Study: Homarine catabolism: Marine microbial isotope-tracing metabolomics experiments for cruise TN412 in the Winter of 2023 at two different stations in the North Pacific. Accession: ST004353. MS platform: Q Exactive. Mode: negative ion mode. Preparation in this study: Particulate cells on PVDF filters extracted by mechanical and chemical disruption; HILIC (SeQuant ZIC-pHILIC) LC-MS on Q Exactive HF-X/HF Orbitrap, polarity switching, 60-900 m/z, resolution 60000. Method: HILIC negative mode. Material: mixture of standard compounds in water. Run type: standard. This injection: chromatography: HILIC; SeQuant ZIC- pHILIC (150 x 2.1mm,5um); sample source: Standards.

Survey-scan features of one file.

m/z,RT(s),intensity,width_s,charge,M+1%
101.076,457,2.6e5,11,-,-
138.030,457,1.4e5,38,-,-
101.078,458,1.8e5,26,-,-
124.000,458,6.1e4,14,-,-
76.987,459,3.4e5,9,-,-
96.008,459,1.5e5,15,-,-
554.367,459,6.4e4,8,-,-
129.091,462,8.4e4,11,-,-
151.050,462,5.8e4,6,-,-
61.017,462,4.5e5,14,-,-
61.017,462,2.1e5,8,-,-
138.019,462,8.3e4,10,-,-
61.027,462,8.2e4,12,-,-
61.036,462,8.1e4,15,-,-
176.057,463,9.1e4,38,-,-
155.035,463,6.6e4,6,-,-
305.125,466,9.9e4,23,-,-
144.975,466,9.5e4,9,-,-
246.930,466,7.5e4,21,-,-
239.140,466,6.8e4,15,-,-
87.008,466,5.0e4,6,-,-
235.121,467,7.4e4,40,-,-
101.042,468,1.4e5,14,-,-
400.868,468,6.5e4,4,-,-
180.077,469,7.1e4,21,-,-
226.073,470,6.4e4,14,-,-
149.071,471,7.3e4,8,-,-
240.089,471,7.1e4,7,-,-
216.089,471,2.3e5,23,-,-
188.057,471,1.6e5,15,-,-
123.030,471,8.7e4,14,-,-
187.073,471,8.6e4,20,-,-
134.046,471,8.0e4,45,-,-
80.916,471,5.2e4,11,-,-
192.089,471,5.1e4,24,-,-
176.990,472,8.9e4,16,-,-
174.078,473,2.0e5,28,-,-
214.081,473,1.6e5,16,-,-
199.073,473,1.1e5,23,-,-
110.024,473,1.1e5,17,-,-
147.030,473,9.9e4,44,-,-
121.059,473,9.6e4,48,-,-
152.082,473,9.5e4,13,-,-
131.043,473,9.5e4,12,-,-
189.089,473,5.2e4,24,-,-
97.003,473,5.0e4,4,-,-
164.082,474,1.8e5,23,-,-
142.040,474,1.5e5,24,-,-
204.089,474,1.4e5,22,-,-
169.051,474,1.3e5,37,-,-
132.019,474,9.9e4,19,-,-
119.035,474,9.3e4,20,-,-
159.031,474,8.3e4,30,-,-
242.105,474,8.2e4,33,-,-
241.085,474,7.7e4,22,-,-
164.065,474,7.6e4,30,-,-
217.073,474,5.7e4,5,-,-
253.121,474,4.6e4,10,-,-
107.024,475,4.7e5,12,-,-
175.062,475,4.5e5,23,-,-
121.040,475,3.3e5,23,-,-
161.083,475,2.7e5,23,-,-
125.035,475,2.6e5,19,-,-
140.046,475,1.6e5,20,-,-
92.032,475,1.4e5,51,-,-
193.073,475,1.0e5,25,-,-
72.008,475,8.9e4,50,-,-
119.048,475,8.9e4,27,-,-
184.007,475,8.0e4,14,-,-
154.061,475,7.0e4,21,-,-
96.019,475,6.6e4,18,-,-
165.041,475,6.6e4,5,-,-
112.051,475,6.5e4,30,-,-
201.089,476,1.1e5,25,-,-
137.046,476,1.0e5,32,-,-
112.039,476,8.9e4,20,-,-
137.071,476,7.6e4,32,-,-
100.003,476,7.2e4,27,-,-
66.017,476,5.8e4,7,-,-
126.030,476,5.7e4,6,-,-
94.029,478,1.6e5,23,-,-
155.036,478,1.2e5,25,-,-
149.082,478,7.8e4,21,-,-
187.081,478,7.1e4,27,-,-
108.032,478,6.0e4,18,-,-
178.081,478,4.4e4,11,-,-
149.054,479,8.1e4,15,-,-
107.060,479,5.5e4,14,-,-
82.048,479,4.9e4,15,-,-
97.003,480,6.0e4,12,-,-
61.016,481,3.0e5,4,-,-
73.016,481,7.9e4,24,-,-
172.051,481,7.1e4,26,-,-
199.062,481,6.7e4,21,-,-
61.037,481,5.8e4,15,-,-
99.055,481,5.6e4,12,-,-
92.013,481,5.6e4,16,-,-
96.032,481,5.5e4,10,-,-
153.030,481,4.9e4,11,-,-
162.067,481,4.5e5,23,-,-
96.056,481,3.9e5,23,-,-
189.078,481,3.4e5,22,1,11
161.046,481,2.4e5,22,-,-
104.024,481,1.5e5,35,-,-
139.050,481,1.4e5,15,-,-
76.003,481,1.1e5,37,-,-
230.105,481,1.0e5,36,-,-
197.083,481,7.5e4,30,-,-
110.071,481,6.4e4,27,-,-
80.024,482,6.1e4,14,-,-
217.084,482,4.4e4,6,-,-
143.035,483,9.3e4,10,-,-
96.044,483,6.7e4,46,-,-
215.094,483,6.5e4,20,-,-
172.957,483,6.1e4,21,-,-
85.003,483,5.3e4,4,-,-
141.030,483,5.2e4,15,-,-
138.066,484,4.9e5,23,-,-
177.078,484,3.8e5,24,-,-
67.029,484,3.7e5,24,-,-
111.019,484,2.7e5,20,-,-
191.093,484,1.6e5,24,-,-
191.057,484,1.2e5,39,-,-
239.105,484,1.1e5,42,-,-
85.040,484,1.0e5,15,-,-
200.057,484,9.4e4,27,-,-
115.014,484,8.7e4,14,-,-
158.054,484,8.0e4,31,-,-
164.057,484,5.6e4,19,-,-
151.070,484,5.5e4,16,-,-
158.035,485,6.8e4,27,-,-
137.054,485,6.5e4,18,-,-
219.088,485,5.9e4,6,-,-
334.897,485,5.4e4,14,-,-
202.109,485,5.0e4,6,-,-
138.019,486,7.9e4,28,-,-
256.236,486,7.8e4,67,-,-
68.024,486,6.8e4,5,-,-
87.008,486,5.3e4,21,-,-
212.132,486,5.3e4,17,-,-
138.030,487,1.1e5,23,-,-
203.057,487,5.9e4,14,-,-
135.019,487,5.4e4,11,-,-
151.039,487,5.0e4,19,-,-
101.042,488,6.6e4,10,-,-
134.059,489,7.2e4,34,-,-
121.028,490,1.1e5,33,-,-
117.091,490,8.5e4,69,-,-
100.970,490,4.8e4,6,-,-
228.932,493,5.0e5,4,-,-
162.959,493,4.8e5,4,-,-
173.083,493,3.7e5,27,-,-
166.957,493,3.2e5,4,-,-
80.011,493,3.1e5,5,-,-
84.019,493,2.4e5,10,-,-
202.073,493,2.4e5,6,-,-
294.904,493,2.1e5,4,-,-
201.078,493,2.0e5,15,-,-
94.040,493,1.8e5,14,-,-
228.089,493,1.8e5,14,-,-
179.057,493,1.5e5,4,-,-
205.073,493,1.4e5,4,-,-
117.045,493,1.4e5,36,-,-
211.074,493,1.2e5,18,-,-
141.066,493,1.1e5,9,-,-
227.105,493,9.9e4,46,-,-
218.105,493,9.6e4,53,-,-
185.046,493,8.7e4,6,-,-
252.100,493,8.5e4,5,-,-
232.084,493,8.4e4,25,-,-
178.073,493,8.2e4,35,-,-
61.036,493,7.6e4,21,-,-
119.043,493,7.4e4,32,-,-
187.073,493,7.2e4,9,-,-
215.093,493,7.0e4,7,-,-
135.038,493,6.4e4,16,-,-
80.916,493,6.3e4,25,-,-
120.043,493,5.5e4,7,-,-
132.039,494,5.3e4,14,-,-
171.138,494,4.6e4,7,-,-
184.007,495,6.4e4,10,-,-
212.018,495,6.2e4,16,-,-
239.987,495,5.4e4,5,-,-
223.074,496,7.1e4,33,-,-
212.000,496,6.9e4,9,-,-
108.032,496,5.2e4,11,-,-
206.046,496,5.1e4,15,-,-
76.987,497,2.9e5,5,-,-
176.991,497,1.2e5,10,-,-
149.082,497,8.6e4,11,-,-
112.039,497,8.0e4,20,-,-
233.982,497,6.0e4,6,-,-
212.876,497,4.8e4,11,-,-
150.016,498,1.3e5,13,-,-
61.027,498,8.1e4,50,-,-
224.094,499,8.4e4,42,-,-
99.008,499,7.9e4,23,-,-
61.998,500,1.2e5,93,-,-
178.062,500,1.1e5,19,-,-
190.009,500,6.1e4,11,-,-
